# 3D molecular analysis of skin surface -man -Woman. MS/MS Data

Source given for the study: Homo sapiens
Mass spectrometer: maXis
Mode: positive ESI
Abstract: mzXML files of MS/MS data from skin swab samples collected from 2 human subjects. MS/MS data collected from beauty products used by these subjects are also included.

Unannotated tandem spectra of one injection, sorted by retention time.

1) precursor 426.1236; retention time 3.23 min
strong (>30%): 192.0868 209.0936 249.0502 362.2025 415.2170 423.1922
medium (5-30%): 133.0684 230.1094 262.1419 268.0163 312.0977 324.1194 324.2197 335.1867 367.1698 379.1137 394.1040 395.7255 400.9207 414.9727 415.7242 423.1328

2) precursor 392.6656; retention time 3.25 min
strong (>30%): 109.0670 133.0914 137.0557 168.9791 177.0544 181.0917 189.1085 209.0858 210.1222 223.0993 227.1754 230.0038 238.1883 265.1709 345.1270 352.1118 355.9275 382.0839 384.2502 384.7689 385.2336 391.1346

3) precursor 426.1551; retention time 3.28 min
strong (>30%): 414.7741 417.2386 417.7365
medium (5-30%): 155.1267 173.1358 210.1164 222.1323 230.1637 232.1295 251.1684 253.1373 254.1486 274.1733 277.1537 331.1111 348.0420 371.2270 375.0251 406.7491 423.1970 423.3029 424.1842

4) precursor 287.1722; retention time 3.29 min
strong (>30%): 184.1697 185.1740
medium (5-30%): 124.8319 156.0700 156.1421 159.1180 177.1709 195.0078 199.2241 209.0619 210.0905 212.1059 216.1304 227.1394 227.1754 247.1319 250.1255 269.2134 273.1000 283.0992 285.1119 285.2800

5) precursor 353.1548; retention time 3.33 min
strong (>30%): 193.0589 351.1718 351.2097
medium (5-30%): 133.0431 137.0254 142.0870 144.0724 153.0908 169.0877 172.1029 188.9933 195.1078 197.1312 218.1803 222.2291 223.0725 280.1468 291.1856 295.1590 297.1763 324.0870 337.1753

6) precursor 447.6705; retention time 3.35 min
strong (>30%): 417.2420 436.7765 439.2541 440.2672
medium (5-30%): 133.0844 135.9373 137.0650 166.0888 206.1399 221.1387 233.0840 235.0778 264.1212 266.1693 276.1576 331.2052 343.2099 400.1758 413.2596 428.2575 428.7556 437.2833

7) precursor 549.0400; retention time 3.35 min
strong (>30%): 115.9587 120.0751 175.0632 213.0605 245.1335 273.0737 287.0979 303.1447 315.1392 352.1491 354.1200 366.1865 373.1389 423.1818 453.2057 455.7725 459.1650 471.9784 517.0818 519.6963 530.3439 547.1832

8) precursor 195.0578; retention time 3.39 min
strong (>30%): 82.1183 101.0596 101.9900 103.0076 135.1195 143.0566 151.9556 180.0327

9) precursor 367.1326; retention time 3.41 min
strong (>30%): 195.0986 223.0577 252.1317 309.1720 365.1949
medium (5-30%): 99.9522 105.0557 110.0648 199.0921 208.1120 213.0111 220.0540 223.0874 225.0775 233.1352 280.0370 281.2672 293.1297 309.1164 310.1985 329.2415 350.2397

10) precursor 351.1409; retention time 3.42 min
strong (>30%): 107.0932 116.0509 116.9746 119.0870 193.0562 199.0753 218.2333 229.0721 234.2334 244.1624 259.7405 289.1316 290.0968 291.0875 297.1078 304.0394 314.0838 333.1567 334.1746 341.1557 349.1705 349.2010

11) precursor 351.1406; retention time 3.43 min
strong (>30%): 88.0638 95.0883 105.0659 121.1001 125.0721 133.0248 146.9943 193.0811 217.1205 229.0420 235.0952 253.1816 267.1211 283.1093 293.1828 294.1480 305.1613 315.1146 333.1350 341.1006 349.1418 349.1996

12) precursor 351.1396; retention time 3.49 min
strong (>30%): 147.1077 235.0927 275.1329 305.1159 315.2027 334.2168 349.1624
medium (5-30%): 85.0090 153.1302 163.1346 226.8035 227.1303 236.0033 236.0889 272.0682 276.1241 277.1026 279.8104 307.1599 318.1670 321.9803 349.2043

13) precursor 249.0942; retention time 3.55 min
strong (>30%): 105.0680 112.1122 119.0936 129.0699 155.0251 159.0754 161.0039 161.8890 166.0838 167.0701 185.0121 190.1637 201.0881 229.0390 231.1340 233.1869 239.1599 247.1351 247.2352
medium (5-30%): 209.0850

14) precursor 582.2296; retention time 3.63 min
strong (>30%): 107.0129 177.1127 199.1275 201.0373 251.1054 265.1796 321.1454 340.1457 357.1218 365.2010 368.1353 387.1407 388.1099 397.1838 411.1587 449.2489 473.1726 492.3547 505.3738 539.7903 579.3447 580.3096

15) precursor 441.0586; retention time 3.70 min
strong (>30%): 102.0643 124.0747 133.0884 144.0771 146.0980 165.0542 166.0944 167.0648 177.1129 188.0999 211.1301 221.1351 222.0540 223.0368 231.0642 254.1450 259.2755 275.1197 331.0856 368.1235 439.2279 439.2660

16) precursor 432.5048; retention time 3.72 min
strong (>30%): 124.0792 134.0689 155.1008 165.0696 177.1147 183.1113 210.1020 239.1352 249.0628 249.1184 265.1730 301.8433 310.1354 312.0941 384.1678 386.1363 405.1598 405.3601
medium (5-30%): 199.1262 221.1426 313.0582 430.2259

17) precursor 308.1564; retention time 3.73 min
strong (>30%): 93.0730 119.0631 122.0590 131.0489 132.0602 137.0813 148.1063 149.0791 153.0490 162.0916 163.1117 188.1409 189.1058 193.1558 205.1838 229.0690 239.1752 249.1160 251.0706 272.1700 298.1653 306.1668

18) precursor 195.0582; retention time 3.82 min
strong (>30%): 107.0705 147.1126 149.0014 149.0962 152.9826 154.9859 168.1007 169.0619 175.0976 193.0950 193.1254
medium (5-30%): 109.1003 136.9859 190.1253

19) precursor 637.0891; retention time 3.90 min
strong (>30%): 134.0897 148.0483 205.0329 251.0545 302.0924 351.1861 366.2058 427.2325 445.1458 452.2913 457.0909 469.2458 473.1035 496.8383 521.8721 578.3519 578.8497 580.4021 583.3401 590.1657 609.2359 613.2015

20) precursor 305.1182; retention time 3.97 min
strong (>30%): 169.0852 209.1454 245.1510 246.1733
medium (5-30%): 137.0534 151.0759 167.0855 169.1292 172.1370 180.1796 187.0370 234.0568 246.1476 247.0881 248.0462 249.1790 257.1107 260.1512 271.1664 303.1101 303.1483 303.1898

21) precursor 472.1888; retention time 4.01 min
strong (>30%): 133.0827 134.0668 146.0910 182.1244 199.1316 207.9127 216.1232 227.1276 232.1277 236.1229 236.8635 249.1315 258.1780 276.2072 279.1569 301.8470 309.1481 310.1539 439.2995 469.3194
medium (5-30%): 103.0703 252.1695

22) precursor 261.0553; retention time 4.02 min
strong (>30%): 127.9689 156.0950 164.1991 183.0845 184.1173 186.0641 201.1673 202.1536 207.1415 210.0965 213.1101 215.1370 227.0826 241.2421 244.1316 256.1800 259.0869 259.1134 259.2086

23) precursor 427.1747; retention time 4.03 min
strong (>30%): 88.0321 111.0758 143.1044 162.0741 210.1254 219.1430 223.1293 242.0960 262.0972 309.2078 316.0872 316.2039 320.1479 323.2247 324.1378 336.6790 337.1905 351.2166 395.2353 402.1455 417.8160 425.2829

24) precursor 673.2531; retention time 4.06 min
strong (>30%): 191.0760 195.0774 226.1301 323.1887 353.2198 432.1665 441.1324 513.1841 577.6869 608.7056 616.0189 631.6964 650.2984 651.3798 652.7198 653.4135 660.0790 662.1616 667.7234 669.7625 670.3431 671.2138

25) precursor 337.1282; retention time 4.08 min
strong (>30%): 108.0551 121.1001 159.0829 195.1024 197.0475 219.1751 243.1125 247.1100 248.1027 257.2512 261.0958 277.2167 277.2996 289.2400 291.1555 295.1900 301.1695 301.2489 319.1510 321.1435 335.1759 335.2273

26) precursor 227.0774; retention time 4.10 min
strong (>30%): 100.9317 113.0921 119.0850 133.0042 141.1281 143.9566 149.1084 151.0443 167.1448 180.0756 184.9310 186.9533 198.1947 208.1452 208.1698 209.1523 209.1887 211.1304 213.0142 218.1482 225.1118 225.1493

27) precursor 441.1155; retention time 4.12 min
strong (>30%): 109.0609 111.0799 124.0815 125.0980 188.1056 199.1204 202.0970 218.1188 221.1449 228.1307 241.1091 251.1655 261.0799 265.1020 265.1474 265.8738 275.1333 285.0920 294.1209 304.0643 391.2570 438.2072

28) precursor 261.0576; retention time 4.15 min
strong (>30%): 77.0639 123.0814 164.0460 166.9004 171.1032 181.0623 192.0207 204.0850 207.0669 209.7791 221.0264 259.0803 261.0605

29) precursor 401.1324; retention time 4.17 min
strong (>30%): 126.0556 155.1093 209.0792 210.0847 227.1274 233.1504 243.1373 275.1727 293.2135 295.2002 312.0766 313.1428 318.1743 325.1485 354.1051 363.2639 383.2518 385.2609 399.1296 399.1984 399.2568 399.3165

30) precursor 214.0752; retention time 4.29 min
strong (>30%): 139.9199 148.1232 168.7901 170.9534 177.1257 185.1067 193.0975 195.0855 195.1355 207.0781

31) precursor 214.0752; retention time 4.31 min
strong (>30%): 152.9727 184.1036 194.9911

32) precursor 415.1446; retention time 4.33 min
strong (>30%): 108.0881 162.0306 181.0460 206.0598 223.0842 227.1267 228.1300 284.1984 331.0855 377.2634 381.2010 395.2404 413.2729
medium (5-30%): 151.0342 171.1009 185.0471 219.1690 229.1411 335.2183 397.1714 399.2246 399.2585

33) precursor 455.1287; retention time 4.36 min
strong (>30%): 239.1251
medium (5-30%): 117.1446 124.0813 125.0943 149.0960 155.0844 172.0559 213.0952 280.2899 281.0134 299.1487 309.1476 347.1586 354.1759 360.6926 386.2025 392.1491 408.1252 435.2453 452.2597 453.2179 453.2610

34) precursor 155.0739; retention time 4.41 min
strong (>30%): 109.1017
medium (5-30%): 88.9269 106.9882 110.1056 137.0955 139.0481 153.0565

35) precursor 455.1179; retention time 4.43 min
strong (>30%): 122.0766 133.0924 146.0981 165.1310 179.0407 196.0236 205.0243 229.1474 245.1461 249.1194 278.9590 291.1486 295.0258 339.6944 353.1022 355.0195 357.1940 389.2006 408.7812 441.1531 453.2475 453.3134

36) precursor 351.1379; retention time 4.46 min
strong (>30%): 97.0605 119.0827 151.0783 152.0756 155.0696 160.1338 177.1126 221.9978 251.1211 257.2287 260.9092 268.0521 274.2325 285.0279 304.2337 320.0050 320.1973 337.2083 349.1492 349.2036
medium (5-30%): 283.7090 331.1944

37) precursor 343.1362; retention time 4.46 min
strong (>30%): 109.1023 134.0343 137.8981 139.0785 140.1437 149.0573 181.0435 208.1048 209.1281 211.1336 263.1417 276.1903 292.9340 305.1682 305.2168 311.1035 318.1387 323.2064 341.1520 341.1888 341.2610 343.1361

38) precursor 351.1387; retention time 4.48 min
strong (>30%): 349.1974
medium (5-30%): 101.0496 127.0744 141.0098 143.0448 160.1415 209.0592 213.0752 216.1071 226.0430 231.1462 251.2254 255.0821 265.0404 291.1536 305.1510 306.8918 312.1577 312.7205 325.1200 337.2122 346.1882

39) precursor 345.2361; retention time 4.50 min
strong (>30%): 105.0680 121.1001 131.0991 133.0638 153.0713 182.9148 196.1044 199.0950 211.1345 214.0785 240.2338 242.2383 245.1898 257.1427 288.1208 291.2132 295.2174 301.1695 309.2158 334.1311 338.1812 343.2045

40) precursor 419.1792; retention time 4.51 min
strong (>30%): 114.0295 189.0484 199.1259 228.1333 258.1170 263.0967 280.1403 284.1518 289.1418 291.1974 334.1093 335.1176 337.2084 358.1350 359.0960 376.1900 382.0217 404.7595 405.3603 417.1962 417.2245 417.2788

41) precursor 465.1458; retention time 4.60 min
strong (>30%): 91.0526 105.0740 123.0394 168.1057 177.1111 249.1067 286.0367 299.0387 306.0518 307.1599 346.7658 363.1765 368.2840 405.2357 405.3239 433.2466 446.2504 458.2102 462.7626 463.2664 463.3103 463.3474

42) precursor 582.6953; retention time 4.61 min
strong (>30%): 124.0836 145.9802 146.1149 161.0619 177.1117 190.1169 221.1328 233.0865 279.8371 287.1788 317.2305 387.2331 399.2368 425.2517 435.7522 472.2421 526.1053 536.9640 579.3456 580.2147 580.3458 580.4619

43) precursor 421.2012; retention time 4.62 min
strong (>30%): 149.0256 193.1197 195.0661 202.9407 226.8814 231.1217 235.0747 279.1809 290.2187 297.2140 300.0996 307.2297 327.1575 332.1185 340.1859 362.2024 375.6919 401.2314 418.2628 419.1985 419.2456 421.1964

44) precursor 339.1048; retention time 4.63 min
strong (>30%): 95.0495 118.8417 121.0978 136.1183 137.0720 145.0966 155.1068 189.0400 195.0717 214.0783 217.0353 225.1669 250.0782 255.9981 259.0800 259.1665 296.2712 307.1006 321.1630 337.0474 337.1122 337.1964

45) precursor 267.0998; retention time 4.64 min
strong (>30%): 125.0631 131.0853 149.0596 175.0342 177.0065 183.9307 189.1002 209.1078 220.1099 251.2045 265.1378 265.1734
medium (5-30%): 130.9964

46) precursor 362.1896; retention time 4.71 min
strong (>30%): 96.0866 100.0757 165.0544 193.0342 201.1615 209.1311 229.1234 232.1609 237.1085 240.2285 242.9388 248.9813 249.1446 259.1156 306.1530 328.2531 341.4023 342.3075 343.2065 345.2299 360.1803 360.2160

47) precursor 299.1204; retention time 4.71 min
strong (>30%): 240.2315
medium (5-30%): 145.1017 163.9008 183.1169 185.0962 195.1304 219.2195 239.2432 239.9068 240.1306 241.2414 251.8568 257.2448 258.2515 260.1130 265.1637 267.1474 279.1987 285.9227 297.1051 297.1699 297.2365

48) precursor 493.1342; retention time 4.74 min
strong (>30%): 165.8916 193.0812 211.0639 225.1344 227.0705 229.1535 244.7631 247.0820 250.1068 250.9069 255.1012 290.1994 291.1148 331.0933 412.7342 417.3033 448.1531 471.0799 474.1907 490.2356 491.1942 491.2868

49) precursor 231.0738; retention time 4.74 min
strong (>30%): 113.9594 122.0195 128.1062 141.0264 141.0737 155.0029 182.9633 183.0925 185.1151 188.0838 192.9181 198.1330 212.1321 213.1478 229.0782

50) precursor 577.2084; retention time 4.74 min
strong (>30%): 133.0916 151.1103 185.7872 204.1050 221.1164 236.1442 243.0630 277.1108 287.1791 327.1363 377.2524 383.2014 391.2412 393.2198 393.3184 438.2238 463.2705 517.2452 552.8381 554.9083 558.2371 563.3269

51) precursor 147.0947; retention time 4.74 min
strong (>30%): 96.0788 103.9571 105.0578 105.9541 117.9777 120.1123 129.1129 133.9630 145.0009

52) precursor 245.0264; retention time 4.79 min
strong (>30%): 114.9580 160.0760 208.1451 215.1369 234.1239

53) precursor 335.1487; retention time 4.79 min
strong (>30%): 78.8935 114.9516 127.0744 136.0697 145.0848 149.0161 149.1351 172.1057 197.0783 219.2135 247.1069 254.1326 272.1013 277.2035 277.2367 288.1512 316.2816 327.1614 327.7772 331.9411 333.1387 333.2027

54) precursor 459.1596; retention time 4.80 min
strong (>30%): 98.9836 105.0803 113.9912 125.1011 155.0970 162.0663 173.0783 212.1089 224.1172 231.0977 251.7271 253.1441 271.1548 286.0975 297.1182 330.1885 354.2064 367.2386 417.1366 424.2343 440.2466 441.2569

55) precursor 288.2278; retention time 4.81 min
strong (>30%): 146.1053 192.8738 225.1492 242.2321 243.9604 245.0807 247.0068 268.2641 271.1271 273.2182 280.1737 285.2935 286.2120
medium (5-30%): 174.8765 233.1505 242.9729

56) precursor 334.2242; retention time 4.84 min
strong (>30%): 316.2357 316.2867 317.2839
medium (5-30%): 102.0565 117.0716 120.0992 121.0389 133.1007 151.0418 198.9828 201.1616 212.1177 244.0631 273.9956 277.0943 277.1871 278.2351 281.2743 298.2834 314.1793 317.2097 332.7104

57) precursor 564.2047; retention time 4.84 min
strong (>30%): 107.0850 171.0995 171.1402 233.1218 316.2074 316.2927 371.1627 391.2492 445.2678 447.2647 458.2065 509.3639 529.3810 544.8006 555.8230 561.2897 561.3387 561.8354 562.1846 562.2456 562.3111 562.3265

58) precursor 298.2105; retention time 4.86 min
strong (>30%): 135.1149 154.1047 165.1260 208.2197 227.1365 234.1939 239.0953 257.2608 264.1436 267.1277 278.1420 280.2645 281.2699 287.1454
medium (5-30%): 109.1003 112.0721 160.1389 240.2291 242.2445 273.0443 278.2487 282.1592

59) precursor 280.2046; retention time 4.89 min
strong (>30%): 83.9445 105.0680 110.1129 121.1001 137.0954 142.0207 144.9361 151.1249 179.1046 201.0965 207.0210 219.9389 221.0855 221.1181 245.1461 246.3035 252.2641 260.1320 262.9966 263.2161 277.2067 278.1787

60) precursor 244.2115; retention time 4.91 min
strong (>30%): 115.9781 125.0944 145.1063 156.1347 176.0654 179.0861 183.0979 183.1544 186.0911 211.1332 217.0941

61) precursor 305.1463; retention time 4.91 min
strong (>30%): 90.0603 96.0865 108.9964 136.0372 142.0943 176.0416 181.0784 189.1113 193.0867 193.1310 199.0248 210.0906 212.0683 220.1042 251.0392 265.9256 285.2868 289.2062 295.2345 302.6877 303.2003 305.1424

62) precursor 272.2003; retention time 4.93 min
strong (>30%): 254.2519 255.2565
medium (5-30%): 95.0826 106.8935 108.9694 109.1024 113.0582 116.0660 136.9021 141.0902 149.0938 181.0865 191.9546 205.0558 224.2366 225.2419 229.0692 232.1306 235.1788 236.2359 253.0899 256.2596

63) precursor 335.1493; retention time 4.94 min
strong (>30%): 122.8453 151.0736 169.9819 210.0589 219.9626 221.1892 227.8389 245.1400 249.0850 251.1245 271.1534 277.1307 279.1565 291.1216 296.0935 316.2746 316.3029 317.1423 318.1389 318.1745 333.0952 333.2000
